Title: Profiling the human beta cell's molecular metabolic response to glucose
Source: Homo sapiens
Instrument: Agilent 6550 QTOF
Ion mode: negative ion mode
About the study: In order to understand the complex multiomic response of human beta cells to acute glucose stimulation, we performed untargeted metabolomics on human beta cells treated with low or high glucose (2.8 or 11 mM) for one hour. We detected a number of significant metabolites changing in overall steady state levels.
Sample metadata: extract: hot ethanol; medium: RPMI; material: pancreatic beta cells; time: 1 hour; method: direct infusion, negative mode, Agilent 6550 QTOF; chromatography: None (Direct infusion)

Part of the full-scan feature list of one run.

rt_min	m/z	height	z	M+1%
0.17	162.839	2.3e4	-	-
0.17	209.154	2.1e4	-	-
0.17	655.295	2.1e4	-	-
0.17	311.168	2.0e4	-	-
0.17	588.967	2.0e4	-	-
0.17	421.941	1.9e4	-	-
0.17	437.953	1.8e4	-	-
0.17	204.922	1.8e4	-	-
0.17	655.078	1.6e4	-	-
0.17	71.014	1.6e4	-	-
0.17	847.644	1.6e4	-	-
0.17	646.927	1.5e4	-	-
0.17	458.968	1.4e4	-	-
0.17	564.948	1.3e4	-	-
0.18	410.225	1.5e6	-	-
0.18	255.233	1.1e6	1	25
0.18	298.943	8.4e5	1	6
0.18	295.050	7.8e5	1	11
0.18	215.033	4.7e5	1	7
0.18	405.171	3.0e5	1	25
0.18	785.473	2.7e5	1	47
0.18	92.928	1.9e5	-	-
0.18	571.164	1.6e5	1	33
0.18	94.925	1.4e5	-	-
0.18	955.971	1.2e5	1	20
0.18	792.532	1.1e5	1	49
0.18	228.940	1.0e5	-	-
0.18	437.239	9.8e4	1	27
0.18	61.988	9.7e4	-	-
0.18	135.045	8.6e4	-	-
0.18	353.009	7.8e4	-	-
0.18	311.023	7.8e4	-	-
0.18	328.888	7.7e4	-	-
0.18	312.915	7.3e4	-	-
0.18	171.012	7.0e4	-	-
0.18	630.483	6.5e4	1	40
0.18	463.003	6.1e4	-	-
0.18	322.069	5.7e4	-	-
0.18	436.984	5.6e4	-	-
0.18	394.997	5.3e4	-	-
0.18	464.275	5.2e4	1	29
0.18	355.005	5.2e4	-	-
0.18	179.056	4.9e4	-	-
0.18	286.900	4.8e4	-	-
0.18	401.009	4.5e4	-	-
0.18	370.876	4.3e4	-	-
0.18	297.220	4.2e4	-	-
0.18	421.143	4.1e4	-	-
0.18	412.964	4.0e4	-	-
0.18	344.860	4.0e4	-	-
0.18	454.185	3.9e4	-	-
0.18	244.912	3.8e4	-	-
0.18	354.903	3.8e4	-	-
0.18	410.968	3.8e4	-	-
0.18	816.531	3.7e4	1	53
0.18	313.020	3.6e4	-	-
0.18	432.202	3.4e4	-	-
0.18	412.864	3.3e4	-	-
0.18	396.994	3.3e4	-	-
0.18	420.249	3.2e4	-	-
0.18	280.952	3.1e4	-	-
0.18	418.208	3.0e4	-	-
0.18	452.956	2.9e4	-	-
0.18	317.033	2.9e4	-	-
0.18	325.252	2.9e4	-	-
0.18	381.025	2.7e4	-	-
0.18	386.848	2.7e4	-	-
0.18	470.824	2.7e4	-	-
0.18	168.989	2.7e4	-	-
0.18	321.173	2.6e4	-	-
0.18	454.953	2.5e4	-	-
0.18	562.952	2.5e4	-	-
0.18	470.923	2.5e4	-	-
0.18	218.895	2.5e4	-	-
0.18	396.891	2.5e4	-	-
0.18	423.012	2.4e4	-	-
0.18	96.922	2.4e4	-	-
0.18	630.957	2.2e4	-	-
0.18	428.837	2.2e4	-	-
0.18	536.933	2.2e4	-	-
0.18	460.196	2.2e4	-	-
0.18	76.957	2.1e4	-	-
0.18	484.985	2.0e4	-	-
0.18	494.950	2.0e4	-	-
0.18	522.959	1.9e4	-	-
0.18	468.926	1.9e4	-	-
0.18	486.795	1.9e4	-	-
0.18	236.861	1.8e4	-	-
0.18	538.930	1.8e4	-	-
0.18	671.266	1.8e4	-	-
0.18	234.864	1.7e4	-	-
0.18	604.940	1.7e4	-	-
0.18	578.922	1.7e4	-	-
0.18	360.832	1.7e4	-	-
0.18	496.942	1.7e4	-	-
0.18	438.879	1.7e4	3	114
0.18	526.974	1.6e4	-	-
0.18	311.295	1.6e4	-	-
0.18	313.191	1.6e4	-	-
0.18	346.858	1.6e4	-	-
0.18	220.891	1.5e4	-	-
0.18	423.140	1.5e4	-	-
0.18	673.045	1.5e4	-	-
0.18	402.820	1.5e4	-	-
0.18	330.886	1.5e4	-	-
0.18	671.048	1.4e4	-	-
0.18	572.995	1.4e4	-	-
0.18	233.155	1.2e4	-	-
0.18	102.056	1.2e4	-	-
0.18	511.001	1.2e4	-	-
0.18	293.176	1.2e4	-	-
0.19	186.952	3.2e5	-	-
0.19	202.925	1.0e5	-	-
0.19	270.927	6.8e4	-	-
0.19	130.087	2.8e4	-	-
0.19	454.852	2.8e4	-	-
0.19	311.974	2.7e4	-	-
0.19	302.872	2.6e4	-	-
0.19	265.108	2.5e4	-	-
0.19	615.086	2.5e4	-	-
0.19	325.183	2.4e4	-	-
0.19	144.963	2.2e4	-	-
0.19	95.952	1.8e4	-	-
0.19	263.020	1.8e4	-	-
0.19	416.980	1.8e4	-	-
0.19	114.056	1.7e4	-	-
0.19	465.000	1.5e4	-	-
0.19	318.842	1.5e4	-	-
0.19	739.055	1.5e4	-	-
0.19	241.217	1.4e4	-	-
0.19	339.206	1.4e4	-	-
0.19	500.957	1.4e4	-	-
0.19	403.005	1.4e4	-	-
0.19	554.900	1.3e4	-	-
0.20	136.892	6.4e4	-	-
0.20	60.987	5.0e4	-	-
0.20	480.969	3.7e4	-	-
0.20	385.166	2.8e4	-	-
0.20	195.981	2.2e4	-	-
0.20	59.014	2.2e4	-	-
0.20	110.975	2.0e4	-	-
0.20	164.071	1.8e4	-	-
0.20	376.006	1.6e4	-	-
0.20	227.054	1.3e4	-	-
0.20	436.282	1.2e4	-	-
0.22	134.894	1.7e5	-	-
0.22	137.035	7.3e4	-	-
0.22	93.046	6.5e4	-	-
0.22	771.563	1.7e4	-	-
0.22	132.868	1.5e4	-	-
0.22	675.302	1.5e4	-	-
0.22	867.587	1.2e4	-	-
0.24	773.562	2.1e4	-	-
0.24	394.250	1.0e4	-	-
0.25	374.254	1.5e6	-	-
0.25	156.996	4.6e4	-	-
0.25	418.157	1.3e4	-	-
0.25	580.962	1.3e4	-	-
0.26	139.007	1.0e5	-	-
0.26	440.090	1.6e4	-	-
0.26	514.261	1.4e4	-	-
0.26	114.932	1.3e4	-	-
0.26	444.971	1.2e4	-	-
0.26	744.951	1.0e4	-	-
0.26	923.363	9.4e3	-	-
0.26	253.216	7.9e3	-	-
0.28	398.102	7.8e4	1	16
0.28	345.087	3.4e4	-	-
0.28	366.107	1.9e4	-	-
0.28	325.081	1.2e4	-	-
0.28	305.075	1.2e4	-	-
0.28	544.964	1.0e4	-	-
0.28	594.961	9.2e3	-	-
0.29	367.104	6.4e4	1	16
0.29	132.923	4.8e4	-	-
0.29	488.236	1.9e4	-	-
0.29	494.967	9.9e3	-	-
0.29	681.468	7.4e3	-	-
0.29	680.955	7.1e3	-	-
0.29	309.040	5.8e3	-	-
0.30	99.925	2.2e5	-	-
0.30	115.920	2.2e5	-	-
0.30	116.928	1.7e5	-	-
0.30	100.933	1.0e5	-	-
0.30	112.985	2.2e4	-	-
0.30	534.226	1.9e4	1	47
0.30	117.928	1.9e4	-	-
0.30	101.933	1.3e4	-	-
0.30	97.931	1.2e4	-	-
0.30	653.437	1.1e4	-	-
0.30	173.081	9.9e3	-	-
0.30	694.481	6.7e3	-	-
0.31	158.975	8.7e4	1	14
0.31	513.273	2.6e4	-	-
0.31	299.034	1.5e4	-	-
0.31	113.926	1.2e4	-	-
0.31	320.233	1.1e4	-	-
0.31	140.960	1.1e4	-	-
0.31	344.978	7.3e3	-	-
0.31	830.945	4.0e3	-	-
0.32	85.007	2.2e4	-	-
0.32	376.120	1.8e4	-	-
0.32	115.076	1.4e4	-	-
0.32	238.948	1.0e4	-	-
0.32	144.991	7.2e3	-	-
0.32	129.055	5.2e3	-	-
0.32	261.149	3.9e3	-	-
0.34	120.923	1.5e4	-	-
0.34	178.066	8.1e3	-	-
0.34	149.097	5.7e3	-	-
0.34	280.235	4.8e3	-	-
0.34	246.020	4.5e3	-	-
0.34	199.094	4.4e3	-	-
0.35	229.922	1.8e4	-	-
0.35	453.949	1.1e4	-	-
0.35	394.974	1.0e4	-	-
0.35	226.013	9.1e3	-	-
0.35	117.019	7.8e3	-	-
0.35	133.923	5.9e3	-	-
0.35	195.080	4.6e3	-	-
0.35	131.071	4.0e3	-	-
0.35	257.969	3.7e3	-	-
0.35	233.154	3.0e3	-	-
0.36	118.924	4.4e5	-	-
0.36	130.992	1.9e4	-	-
0.36	146.969	6.1e3	-	-
0.36	149.979	5.4e3	-	-
0.36	166.976	5.1e3	-	-
0.36	780.948	4.9e3	-	-
0.36	159.102	4.6e3	-	-
0.36	86.007	4.0e3	-	-
0.36	102.931	3.5e3	-	-
0.36	225.020	3.4e3	-	-
0.37	119.924	5.7e4	-	-
0.37	180.011	1.8e4	-	-
0.37	157.087	6.5e3	-	-
0.37	187.969	5.7e3	-	-
0.37	295.226	3.2e3	-	-
0.37	221.081	3.1e3	-	-
0.37	278.995	2.8e3	-	-
0.37	207.166	2.5e3	-	-
0.37	806.987	2.5e3	-	-
0.37	68.995	2.3e3	-	-
0.38	259.983	7.5e3	-	-
0.38	244.985	5.9e3	-	-
0.38	187.061	4.6e3	-	-
0.38	158.938	3.6e3	-	-
0.38	144.111	2.0e3	-	-
0.40	200.004	3.8e3	-	-
0.40	491.945	3.7e3	-	-
0.40	341.936	3.1e3	-	-
0.40	267.919	2.7e3	-	-
0.40	231.989	2.4e3	-	-
0.40	420.987	2.0e3	-	-
0.41	131.929	1.1e4	-	-
0.41	173.045	2.6e3	-	-
0.41	588.955	2.4e3	-	-
0.41	413.196	2.0e3	-	-
0.41	180.067	1.7e3	-	-
0.42	137.027	1.5e4	-	-
0.42	349.274	5.8e3	-	-
0.42	146.024	3.5e3	-	-
0.42	193.004	2.3e3	-	-
0.42	108.021	2.3e3	-	-
0.42	111.933	2.2e3	-	-
0.42	347.202	2.1e3	-	-
0.42	185.576	2.0e3	-	-
0.42	95.980	1.9e3	-	-
0.43	241.055	9.1e3	-	-
0.43	199.133	3.7e3	-	-
0.43	470.946	2.5e3	-	-
0.44	152.992	1.9e4	-	-
0.44	942.004	1.3e4	-	-
0.44	132.900	1.1e4	-	-
0.44	200.892	8.6e3	-	-
0.44	192.082	7.0e3	-	-
0.44	172.830	6.6e3	-	-
0.44	143.071	4.9e3	-	-
0.44	153.092	2.6e3	-	-
0.44	264.160	2.3e3	-	-
0.44	95.024	2.2e3	-	-
0.44	319.171	2.1e3	-	-
0.44	91.022	2.1e3	-	-
0.44	433.202	1.8e3	-	-
0.44	141.055	1.7e3	-	-
0.46	185.076	7.4e3	-	-
0.46	305.916	5.2e3	-	-
0.46	357.140	5.0e3	-	-
0.46	188.982	5.0e3	-	-
0.46	172.997	4.7e3	-	-
0.46	238.978	3.3e3	-	-
0.46	82.960	2.6e3	-	-
0.46	227.128	2.3e3	-	-
0.46	333.187	1.9e3	-	-
0.46	167.071	1.9e3	-	-
0.46	178.569	1.4e3	-	-
0.47	97.975	1.5e4	-	-
0.47	303.920	7.1e3	-	-
0.47	341.893	4.5e3	-	-
0.47	339.896	3.3e3	-	-
0.47	201.801	2.4e3	-	-
0.47	174.953	2.0e3	-	-
0.47	311.222	2.0e3	-	-
0.47	339.199	1.7e3	-	-
0.48	134.894	2.0e5	-	-
0.48	136.891	6.9e4	1	14
0.48	99.971	3.2e4	-	-
0.48	194.988	7.5e3	-	-
0.48	185.118	4.5e3	-	-
0.48	162.839	4.3e3	-	-
0.48	172.001	2.7e3	-	-
0.48	213.149	2.7e3	-	-
0.48	172.142	2.5e3	-	-
0.48	213.113	2.3e3	-	-
0.48	151.000	2.0e3	-	-
0.49	98.972	5.5e5	-	-
0.49	169.971	2.2e4	-	-
0.49	102.964	2.1e4	-	-
0.49	693.970	1.5e4	-	-
0.49	170.969	1.4e4	-	-
0.49	151.996	1.1e4	-	-
0.49	189.040	4.2e3	-	-
0.49	117.972	3.8e3	-	-
0.49	242.055	2.5e3	-	-
0.49	204.936	2.2e3	-	-
0.49	131.010	2.2e3	-	-
0.49	153.055	1.9e3	-	-
0.49	223.133	1.8e3	-	-
0.50	100.967	5.2e5	-	-
0.50	168.972	3.5e5	-	-
0.50	167.975	9.0e4	-	-
0.50	101.967	3.1e4	-	-
0.50	377.306	6.7e3	-	-
0.50	257.987	4.6e3	-	-
0.50	219.175	4.4e3	-	-
0.50	233.009	3.5e3	-	-
0.50	218.995	2.9e3	-	-
0.50	165.055	2.8e3	-	-
0.50	94.018	2.6e3	-	-
0.50	225.024	2.2e3	-	-
0.50	298.245	2.0e3	-	-
0.50	131.035	1.6e3	-	-
0.52	247.060	4.5e3	-	-
0.54	606.073	4.5e4	-	-
0.54	652.434	3.8e4	-	-
0.54	666.450	3.7e4	-	-
0.54	680.466	2.6e4	-	-
0.54	644.597	2.5e4	-	-
0.54	345.087	2.0e4	-	-
0.54	117.928	1.3e4	-	-
0.55	375.251	1.5e6	-	-
0.55	238.096	1.4e6	-	-
0.55	237.168	1.2e6	1	13
0.55	239.090	1.1e6	1	13
0.55	612.344	1.1e6	1	43
0.55	374.340	9.1e5	1	28
0.55	374.316	7.0e5	1	18
0.55	259.073	6.9e5	1	11
0.55	497.171	6.8e5	1	21
0.55	376.251	6.5e5	1	10
0.55	279.079	5.6e5	1	11
0.55	749.497	5.6e5	1	50
0.55	237.182	5.4e5	-	-
0.55	722.512	4.4e5	1	44
0.55	374.359	3.6e5	-	-
0.55	885.549	3.5e5	1	51
0.55	750.542	3.5e5	1	44
0.55	796.566	3.1e5	1	43
0.55	824.597	2.6e5	1	45
0.55	766.537	2.3e5	1	44
0.55	798.581	2.3e5	1	45
0.55	374.380	2.0e5	-	-
0.55	748.527	2.0e5	-	-
0.55	321.067	1.9e5	-	-
0.55	742.538	1.9e5	1	49
0.55	237.071	1.8e5	-	-
0.55	776.559	1.7e5	1	45
0.55	820.564	1.6e5	1	47
0.55	861.548	1.5e5	1	67
0.55	301.061	1.5e5	1	11
0.55	475.189	1.4e5	1	21
0.55	257.057	1.4e5	-	-
0.55	822.578	1.4e5	1	43
0.55	374.439	1.4e5	-	-
0.55	744.552	1.4e5	1	41
0.55	363.055	1.3e5	1	11
0.55	804.588	1.3e5	1	47
0.55	374.459	1.3e5	-	-
0.55	572.480	1.3e5	1	38
0.55	778.574	1.2e5	1	41
0.55	682.589	1.2e5	1	48
0.55	417.154	1.2e5	-	-
0.55	848.596	1.0e5	1	50
0.55	772.567	9.9e4	1	43
0.55	242.079	9.5e4	-	-
0.55	539.159	9.3e4	-	-
0.55	414.256	9.3e4	1	23
0.55	306.076	8.8e4	-	-
0.55	536.503	7.7e4	1	36
0.55	128.035	7.5e4	-	-
